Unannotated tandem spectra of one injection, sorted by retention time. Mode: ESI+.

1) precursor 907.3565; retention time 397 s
515.1924 1
907.3564 100

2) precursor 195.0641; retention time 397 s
83.0195 7
110.0364 22
123.0092 11
138.0352 100
195.0645 30

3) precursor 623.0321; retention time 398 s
269.9207 5
289.9313 8
291.9247 4
329.9447 6
331.9414 14
351.9493 9
353.9461 6
373.9621 4
393.9612 22
395.9611 4
413.9697 14
415.9671 12
455.9816 20
457.9785 7
475.9902 22
477.9849 42
540.0035 100
541.0077 10
558.0150 31
620.4146 9
620.9086 5
623.0320 72

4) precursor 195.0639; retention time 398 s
83.0203 7
109.0049 5
110.0355 29
123.0095 18
138.0352 100
139.0376 5
195.0635 24

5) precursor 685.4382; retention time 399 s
184.8676 2
228.9585 2
252.8608 1
266.8658 1
268.9785 1
346.7806 2
519.2584 10
520.2616 2
683.2749 1
685.4385 100

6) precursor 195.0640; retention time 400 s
83.0203 11
109.0043 5
110.0356 22
123.0092 17
138.0358 100
139.0373 5
195.0637 24

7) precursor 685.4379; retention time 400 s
184.8644 5
228.9602 3
308.8705 1
346.7788 1
413.2558 1
519.2559 12
520.2584 3
683.4429 1
685.4371 100

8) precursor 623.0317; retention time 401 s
125.9581 5
184.8645 6
228.9615 6
269.9200 5
274.9149 6
287.9369 4
289.9284 10
290.9101 5
291.9253 5
331.9420 14
333.9356 6
351.9486 8
352.9389 4
353.9455 5
373.9547 4
391.9659 4
393.9627 24
395.9574 6
411.9737 4
413.9680 17
415.9648 17
455.9809 19
457.9753 7
475.9910 25
477.9846 44
478.9765 5
540.0037 100
541.0054 11
558.0126 37
620.4134 5
620.9110 5
621.4174 4
623.0303 80

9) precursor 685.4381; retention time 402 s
184.8648 4
228.9655 1
266.8722 1
308.8653 1
346.7747 1
366.8246 1
519.2576 11
520.2643 4
685.4379 100

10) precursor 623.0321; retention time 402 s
125.9604 7
184.8642 9
228.9640 6
269.9202 6
274.9190 5
287.9344 6
289.9255 8
290.9113 5
291.9232 7
331.9426 11
333.9388 5
351.9494 10
354.9292 5
373.9516 4
393.9626 24
395.9551 6
413.9727 14
415.9633 15
416.9523 5
455.9815 23
457.9770 7
475.9891 28
477.9847 39
478.9920 5
540.0038 100
541.0086 11
558.0156 34
623.0326 74

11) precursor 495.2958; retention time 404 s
104.9566 5
128.9210 3
184.8637 11
186.9702 3
246.9348 2
266.8747 2
301.1259 3
329.2266 4
413.2578 6
495.2971 100

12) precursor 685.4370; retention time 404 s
184.8631 2
228.9611 1
266.8719 1
268.9767 1
346.7784 2
424.7628 1
519.2570 8
520.2621 3
683.4353 2
685.4379 100

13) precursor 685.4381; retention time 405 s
64.9336 1
176.0406 1
184.8655 1
186.9685 1
214.9454 1
228.9630 1
254.9622 1
268.9811 1
346.7751 1
421.1203 1
519.2595 8
520.2628 2
521.2441 1
683.4297 1
685.4363 100

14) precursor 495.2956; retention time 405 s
104.9572 5
166.9766 2
184.8651 13
185.8637 2
266.8722 3
329.2298 5
413.2551 5
414.2643 2
415.2748 3
495.2943 100

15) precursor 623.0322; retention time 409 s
125.9577 5
184.8658 6
228.9616 8
287.9323 5
289.9268 4
290.9132 4
311.9342 5
329.9456 6
331.9422 10
351.9514 7
354.9333 4
373.9537 6
393.9613 23
413.9713 7
415.9644 12
455.9798 23
457.9790 5
475.9861 21
477.9845 40
540.0048 100
541.0024 10
542.0164 4
558.0155 28
623.0318 76

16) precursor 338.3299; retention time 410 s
83.0453 11
85.0578 5
86.0225 6
90.9381 12
97.0271 9
100.0398 7
104.9567 100
109.0658 5
135.0846 12
149.1025 8
175.0065 10
176.0347 6
185.8657 6
186.9703 13
254.9664 5

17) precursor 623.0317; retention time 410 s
125.9590 5
184.8636 8
214.9475 4
269.9192 6
289.9285 8
290.9111 6
291.9239 6
309.9397 6
311.9352 6
331.9415 10
333.9407 6
351.9492 10
373.9547 8
391.9680 5
393.9625 21
413.9681 13
415.9645 13
455.9792 17
457.9815 5
475.9858 20
477.9842 31
540.0034 100
541.0010 8
558.0143 40
623.0325 67

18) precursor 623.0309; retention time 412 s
184.8637 14
226.8565 4
228.9625 7
266.8721 4
289.9287 5
290.9111 5
311.9328 4
331.9440 15
349.9572 5
351.9501 14
391.9671 4
393.9619 13
413.9678 11
415.9639 17
455.9798 19
475.9894 23
477.9834 29
540.0015 100
541.0082 5
558.0168 30
602.0217 4
623.0308 70

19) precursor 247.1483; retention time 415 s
83.0196 5
107.0264 6
124.0544 100
125.0580 8
148.0580 25
165.0874 5
184.8638 14

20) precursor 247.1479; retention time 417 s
107.0248 7
124.0543 100
125.0575 6
148.0577 22
184.8635 10

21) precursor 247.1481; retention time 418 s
80.9065 5
107.0239 4
124.0537 100
125.0570 6
148.0572 28
165.0861 8
184.8658 12

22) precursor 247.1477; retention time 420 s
70.0212 4
107.0236 9
124.0540 100
125.0552 7
148.0572 27
165.0862 12
184.8633 10

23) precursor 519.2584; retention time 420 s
104.9554 8
105.9614 1
123.0833 3
184.8653 11
185.8631 2
186.9710 6
242.8303 2
378.3261 2
444.3812 3
446.3846 2
517.3774 2
517.4620 4
519.2587 100

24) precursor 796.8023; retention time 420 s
184.8639 8
186.9740 4
228.9696 3
346.7756 4
366.8026 5
409.2650 3
467.3056 5
525.8552 4
612.4089 6
670.4597 4
699.4921 4
750.3156 4
796.8011 100

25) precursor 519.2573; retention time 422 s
104.9554 6
123.0846 5
176.0388 1
184.8639 11
186.9698 3
284.8102 2
444.3793 4
517.3721 2
517.4692 3
519.2585 100

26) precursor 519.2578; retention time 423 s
104.9574 4
123.0824 7
128.9218 2
172.9541 2
176.0358 1
184.8639 11
185.8646 2
186.9692 5
226.8609 2
266.8742 2
268.9830 1
284.7997 1
346.7778 1
378.3250 1
444.3752 3
445.3760 2
446.3931 3
517.3635 3
517.4673 3
519.2582 100

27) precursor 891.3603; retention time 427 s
184.8656 1
196.9757 1
204.8957 1
228.9636 1
348.8821 1
366.8026 1
415.1358 5
416.1447 2
499.1922 1
500.2003 1
862.3489 1
891.3607 100

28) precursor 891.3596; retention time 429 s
184.8646 1
415.1341 4
416.1412 1
499.1931 1
891.3599 100

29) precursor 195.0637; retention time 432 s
83.0199 6
109.0050 6
110.0356 20
123.0096 12
138.0351 100
139.0374 5
195.0637 23

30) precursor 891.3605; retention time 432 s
104.9554 3
184.8638 4
186.9684 3
228.9612 6
366.8072 3
415.1336 9
796.7842 3
797.0477 4
811.0396 3
825.8273 2
873.6027 3
888.1091 3
891.3611 100

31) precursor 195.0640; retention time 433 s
83.0208 4
110.0360 23
123.0096 16
138.0354 100
139.0397 5
195.0642 27

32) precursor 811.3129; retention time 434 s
186.9668 3
228.9615 4
254.9666 4
268.9848 4
284.7977 4
346.7801 3
366.8122 3
435.2760 3
454.9613 3
487.3206 3
493.3241 3
513.3428 3
525.3486 5
551.7002 4
554.8812 4
587.5521 6
588.5412 4
670.4429 3
671.4520 3
757.5249 5
758.5273 4
795.5623 3
796.5464 24
796.7983 34
797.0518 44
797.3012 18
797.5404 7
797.8047 6
807.5618 3
807.6919 3
807.8448 5
808.0403 7
808.5565 10
808.7991 4
809.5247 3
811.3125 100

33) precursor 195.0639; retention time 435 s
69.0022 7
83.0191 9
109.0037 5
110.0353 22
123.0106 18
138.0356 100
195.0635 35

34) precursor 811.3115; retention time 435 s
184.8653 4
214.9438 2
228.9617 4
268.9764 3
415.9291 3
435.2765 4
438.2781 4
454.9650 3
493.6766 2
496.3239 3
525.8612 3
532.0286 2
555.8845 2
587.5432 4
590.3954 2
612.4152 2
641.4268 3
685.4497 2
699.9811 2
757.5177 3
764.2838 3
776.9380 4
795.5416 3
796.5548 21
796.8013 27
797.0502 29
797.3046 15
797.5536 6
797.8043 4
807.5509 4
807.8059 6
808.0449 5
808.1587 2
808.3051 6
808.5514 4
811.3123 100

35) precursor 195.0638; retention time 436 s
83.0199 10
109.0039 8
110.0361 30
111.0397 4
123.0087 17
138.0355 100
139.0404 6
195.0635 27

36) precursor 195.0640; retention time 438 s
83.0205 4
110.0354 21
123.0088 9
138.0356 100
139.0366 6
195.0639 26

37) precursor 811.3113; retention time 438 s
104.9553 2
184.8613 2
186.9715 3
254.9642 4
284.7932 2
351.2053 2
438.2792 4
474.3196 3
493.3290 3
493.6593 3
497.3316 3
512.6710 4
525.3471 2
551.7052 2
587.5508 4
588.5435 2
641.4317 2
670.4578 3
699.4741 4
749.7766 2
757.5194 4
773.9089 2
796.5438 17
796.8018 31
797.0553 35
797.3041 26
797.5515 7
797.8132 4
807.7993 7
807.9349 4
808.0619 6
808.3049 10
808.5403 4
809.4587 3
811.3100 100

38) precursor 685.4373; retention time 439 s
104.9572 1
184.8624 2
186.9711 1
266.8771 1
346.7762 1
519.2578 5
520.2605 2
685.4366 100

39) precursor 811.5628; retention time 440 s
104.9555 3
184.8614 3
186.9688 4
214.9473 2
268.9808 3
377.2363 2
409.2714 3
430.8994 3
473.9669 4
493.9945 2
551.3628 2
583.3848 5
587.5477 2
641.4362 5
670.4504 2
670.9508 2
757.5210 3
758.3140 2
758.5086 2
764.5358 3
787.0509 2
796.5491 18
796.8032 24
797.0492 19
797.3058 18
797.5541 13
797.7939 4
807.8134 5
808.0464 3
808.2990 4
808.5538 3
809.0450 2
809.3394 2
809.4473 2
809.5438 2
811.5630 100

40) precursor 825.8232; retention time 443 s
157.0966 8
184.8644 8
186.9708 16
228.9643 12
266.8737 14
380.2384 10
513.0019 7
525.3466 11
532.0275 7
609.4112 8
685.4452 18
686.4428 13
687.4407 11
738.7638 11
757.5260 12
779.5354 7
791.5515 10
796.5560 18
797.0516 33
797.2919 13
808.0509 11
811.0682 38
811.3127 59
811.5599 68
811.8135 60
812.0623 21
812.3131 9
822.0676 37
822.3195 88
822.5714 98
822.8240 53
823.0726 39
823.2632 9
823.3165 14
823.5829 12
825.8237 100

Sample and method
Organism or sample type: Paenibacillus
MS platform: impact HD
Medium: Nutrient Broth
Time: 96 h
Material: bacterial culture extract
Treatment: coffee extract
Data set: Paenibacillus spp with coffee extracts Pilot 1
